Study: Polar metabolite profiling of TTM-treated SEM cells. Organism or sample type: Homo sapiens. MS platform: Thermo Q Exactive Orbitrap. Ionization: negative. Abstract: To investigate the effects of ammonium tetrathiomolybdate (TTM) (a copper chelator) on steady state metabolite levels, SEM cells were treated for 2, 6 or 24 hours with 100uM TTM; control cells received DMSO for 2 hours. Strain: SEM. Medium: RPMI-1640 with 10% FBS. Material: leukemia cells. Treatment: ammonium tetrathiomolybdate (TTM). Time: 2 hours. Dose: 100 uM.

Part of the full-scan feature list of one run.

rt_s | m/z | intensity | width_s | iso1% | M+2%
474 | 290.056 | 7.2e5 | 6 | - | -
474 | 160.025 | 6.3e5 | 23 | - | -
474 | 411.095 | 4.4e5 | 7 | - | -
474 | 349.013 | 3.7e5 | 6 | - | -
475 | 375.085 | 1.6e6 | 7 | 34 | -
475 | 138.986 | 1.6e6 | 6 | - | -
475 | 353.053 | 1.1e6 | 9 | - | -
475 | 367.088 | 7.6e5 | 14 | - | -
475 | 515.033 | 6.4e5 | 8 | - | -
475 | 391.088 | 4.6e5 | 12 | - | -
475 | 458.114 | 4.2e5 | 10 | - | -
476 | 350.974 | 1.8e6 | 5 | - | -
476 | 157.062 | 1.5e6 | 13 | - | -
476 | 293.068 | 1.5e6 | 8 | - | -
476 | 152.989 | 1.3e6 | 9 | - | -
476 | 449.005 | 7.8e5 | 7 | - | -
476 | 325.041 | 6.5e5 | 13 | - | -
476 | 229.986 | 5.9e5 | 7 | - | -
478 | 365.012 | 1.2e6 | 14 | - | -
478 | 163.080 | 9.0e5 | 9 | - | -
478 | 91.022 | 6.1e5 | 35 | - | -
478 | 85.029 | 5.6e5 | 7 | - | -
479 | 371.028 | 3.5e6 | 8 | - | -
479 | 163.015 | 2.1e6 | 17 | - | -
479 | 418.995 | 2.1e6 | 21 | - | -
479 | 403.110 | 1.4e6 | 8 | - | -
479 | 211.001 | 1.0e6 | 6 | - | -
479 | 83.014 | 4.7e5 | 10 | - | -
480 | 202.049 | 8.3e5 | 8 | - | -
481 | 337.088 | 2.3e6 | 13 | - | -
481 | 353.018 | 1.5e6 | 8 | - | -
481 | 157.011 | 1.2e6 | 3 | - | -
482 | 487.039 | 3.0e6 | 13 | - | -
482 | 321.044 | 2.7e6 | 17 | - | -
482 | 489.054 | 2.4e6 | 10 | - | -
482 | 351.054 | 2.1e6 | 13 | - | -
482 | 135.011 | 1.9e6 | 16 | - | -
482 | 101.004 | 1.3e6 | 16 | - | -
482 | 91.731 | 8.9e5 | 20 | - | -
483 | 461.060 | 2.6e6 | 10 | - | -
483 | 229.976 | 2.2e6 | 17 | - | -
483 | 282.060 | 1.7e6 | 23 | - | -
483 | 202.035 | 1.4e6 | 30 | - | -
483 | 401.039 | 1.3e6 | 11 | - | -
483 | 421.010 | 9.8e5 | 14 | - | -
484 | 99.008 | 2.7e6 | 18 | - | -
484 | 316.990 | 2.3e6 | 17 | - | -
484 | 350.081 | 1.1e6 | 13 | - | -
484 | 165.096 | 9.0e5 | 8 | - | -
487 | 87.009 | 2.5e6 | 22 | - | -
487 | 347.061 | 8.9e5 | 21 | - | -
488 | 277.056 | 2.7e6 | 15 | - | -
488 | 145.014 | 2.1e6 | 31 | - | -
488 | 76.012 | 8.4e5 | 22 | - | -
488 | 83.014 | 7.5e5 | 20 | - | -
489 | 279.040 | 3.3e6 | 23 | - | -
489 | 135.018 | 3.1e6 | 14 | - | -
489 | 291.083 | 2.1e6 | 18 | - | -
489 | 244.046 | 1.9e6 | 21 | - | -
491 | 266.030 | 1.5e6 | 17 | - | -
492 | 118.014 | 2.2e6 | 11 | - | -
494 | 309.082 | 1.6e6 | 10 | - | -
494 | 249.024 | 1.3e6 | 8 | - | -
494 | 192.988 | 1.2e6 | 17 | - | -
494 | 333.082 | 7.8e5 | 24 | - | -
494 | 262.037 | 7.2e5 | 11 | - | -
495 | 135.043 | 1.2e6 | 10 | - | -
495 | 288.072 | 7.5e5 | 9 | - | -
495 | 117.015 | 5.8e5 | 10 | - | -
496 | 152.996 | 1.2e6 | 8 | - | -
496 | 262.056 | 9.7e5 | 15 | - | -
497 | 393.078 | 1.6e6 | 13 | - | -
497 | 139.040 | 7.2e5 | 20 | - | -
497 | 134.865 | 6.4e5 | 9 | - | -
497 | 191.039 | 4.9e5 | 13 | - | -
498 | 164.836 | 3.0e6 | 12 | - | -
498 | 309.053 | 2.6e6 | 8 | - | -
498 | 279.073 | 1.5e6 | 13 | - | -
498 | 351.002 | 1.3e6 | 13 | - | -
498 | 379.068 | 1.3e6 | 21 | - | -
498 | 362.992 | 1.3e6 | 43 | - | -
498 | 101.004 | 1.2e6 | 6 | - | -
498 | 407.063 | 1.2e6 | 23 | - | -
498 | 302.051 | 1.0e6 | 17 | - | -
498 | 110.024 | 8.8e5 | 22 | - | -
498 | 107.023 | 8.6e5 | 20 | - | -
498 | 251.046 | 8.1e5 | 15 | - | -
498 | 438.077 | 6.0e5 | 10 | - | -
499 | 101.024 | 3.2e6 | 14 | - | -
499 | 217.083 | 1.7e6 | 14 | - | -
499 | 183.006 | 1.5e6 | 11 | - | -
499 | 189.051 | 1.4e6 | 17 | - | -
499 | 485.077 | 1.0e6 | 13 | - | -
499 | 385.062 | 9.6e5 | 9 | - | -
499 | 275.012 | 9.2e5 | 11 | - | -
499 | 301.056 | 8.8e5 | 16 | - | -
499 | 299.040 | 8.7e5 | 24 | - | -
499 | 194.038 | 7.9e5 | 9 | - | -
500 | 207.051 | 3.7e6 | 44 | - | -
500 | 184.025 | 3.0e6 | 23 | - | -
500 | 212.056 | 1.9e6 | 20 | - | -
500 | 405.028 | 1.7e6 | 8 | - | -
500 | 377.033 | 9.1e5 | 15 | - | -
500 | 205.035 | 9.1e5 | 14 | - | -
500 | 304.035 | 8.9e5 | 8 | - | -
500 | 242.066 | 5.6e5 | 10 | - | -
502 | 390.036 | 2.0e6 | 9 | - | -
502 | 132.868 | 1.2e6 | 23 | - | -
502 | 259.045 | 1.2e6 | 31 | - | -
502 | 356.055 | 1.2e6 | 12 | - | -
502 | 218.067 | 7.0e5 | 21 | - | -
502 | 399.078 | 7.0e5 | 14 | - | -
503 | 369.013 | 1.9e6 | 14 | - | -
503 | 170.046 | 1.1e6 | 16 | - | -
503 | 246.056 | 5.8e5 | 14 | - | -
504 | 201.802 | 2.6e6 | 13 | - | -
504 | 134.989 | 1.6e6 | 6 | - | -
504 | 291.052 | 1.4e6 | 9 | - | -
504 | 112.985 | 8.4e5 | 21 | - | -
504 | 290.051 | 6.5e5 | 6 | - | -
504 | 118.022 | 2.6e5 | 6 | - | -
505 | 264.072 | 1.4e6 | 18 | - | -
505 | 366.970 | 5.7e5 | 380 | - | -
505 | 215.032 | 4.8e5 | 12 | - | -
505 | 290.088 | 3.5e5 | 6 | - | -
505 | 128.010 | 2.5e5 | 6 | - | -
506 | 72.993 | 6.3e5 | 8 | - | -
506 | 493.063 | 5.4e5 | 9 | - | -
506 | 306.082 | 4.3e5 | 12 | - | -
506 | 226.035 | 3.4e5 | 6 | - | -
509 | 351.073 | 2.1e6 | 13 | - | -
509 | 236.077 | 1.4e6 | 23 | - | -
509 | 239.003 | 1.2e6 | 18 | - | -
509 | 206.067 | 9.5e5 | 18 | - | -
509 | 210.040 | 8.2e5 | 15 | - | -
509 | 390.104 | 7.4e5 | 31 | - | -
509 | 308.098 | 7.3e5 | 12 | - | -
509 | 364.068 | 6.6e5 | 10 | - | -
509 | 135.073 | 6.2e5 | 6 | - | -
509 | 146.046 | 5.9e5 | 14 | - | -
509 | 546.956 | 5.2e5 | 14 | - | -
509 | 446.990 | 4.4e5 | 6 | - | -
509 | 195.029 | 4.0e5 | 17 | - | -
509 | 81.046 | 3.6e5 | 14 | - | -
509 | 298.056 | 3.3e5 | 13 | - | -
509 | 109.029 | 2.7e5 | 12 | - | -
509 | 163.061 | 2.4e5 | 6 | - | -
510 | 248.077 | 5.7e5 | 20 | - | -
510 | 375.074 | 5.2e5 | 8 | - | -
510 | 357.030 | 3.4e5 | 13 | - | -
510 | 285.072 | 3.2e5 | 10 | - | -
510 | 242.030 | 3.1e5 | 7 | - | -
511 | 437.074 | 3.1e6 | 20 | - | -
511 | 220.046 | 2.8e6 | 18 | 12 | -
511 | 160.025 | 1.3e6 | 16 | - | -
511 | 401.093 | 6.4e5 | 24 | - | -
511 | 101.004 | 5.1e5 | 16 | - | -
511 | 91.022 | 5.0e5 | 8 | - | -
511 | 157.013 | 4.2e5 | 9 | - | -
511 | 124.040 | 4.1e5 | 15 | - | -
511 | 313.055 | 4.0e5 | 6 | - | -
512 | 429.088 | 1.1e6 | 20 | - | -
512 | 393.000 | 6.1e5 | 18 | - | -
512 | 258.061 | 5.1e5 | 17 | - | -
512 | 382.088 | 4.1e5 | 12 | - | -
513 | 188.056 | 9.6e5 | 16 | - | -
513 | 100.040 | 7.3e5 | 84 | - | -
513 | 371.083 | 4.2e5 | 8 | - | -
514 | 88.004 | 1.8e6 | 15 | - | -
514 | 131.035 | 1.3e6 | 13 | - | -
514 | 221.066 | 5.9e5 | 18 | - | -
514 | 143.071 | 3.0e5 | 10 | - | -
515 | 130.051 | 2.9e6 | 6 | - | -
515 | 231.062 | 2.7e6 | 15 | - | -
515 | 118.051 | 2.1e6 | 14 | - | -
515 | 127.003 | 1.9e6 | 18 | - | -
515 | 139.984 | 1.0e6 | 15 | - | -
515 | 327.029 | 8.6e5 | 22 | - | -
515 | 391.088 | 8.3e5 | 24 | - | -
515 | 123.061 | 7.7e5 | 12 | - | -
515 | 276.072 | 4.6e5 | 6 | - | -
515 | 105.008 | 3.1e5 | 15 | - | -
517 | 343.033 | 3.5e6 | 17 | 13 | -
517 | 171.006 | 1.1e6 | 10 | - | -
517 | 281.030 | 6.4e5 | 26 | - | -
517 | 114.056 | 4.1e5 | 16 | - | -
518 | 364.056 | 3.8e6 | 15 | - | -
518 | 357.067 | 3.5e6 | 13 | - | -
518 | 223.045 | 3.1e6 | 25 | - | -
518 | 369.084 | 2.2e6 | 14 | - | -
518 | 301.077 | 1.9e6 | 15 | - | -
518 | 280.028 | 1.9e6 | 23 | - | -
518 | 439.148 | 1.7e6 | 14 | - | -
518 | 309.082 | 1.7e6 | 12 | - | -
518 | 99.008 | 1.6e6 | 24 | - | -
518 | 422.143 | 1.4e6 | 9 | - | -
518 | 234.061 | 1.2e6 | 16 | - | -
518 | 397.079 | 1.0e6 | 13 | - | -
518 | 309.044 | 9.9e5 | 7 | - | -
518 | 368.088 | 7.7e5 | 13 | - | -
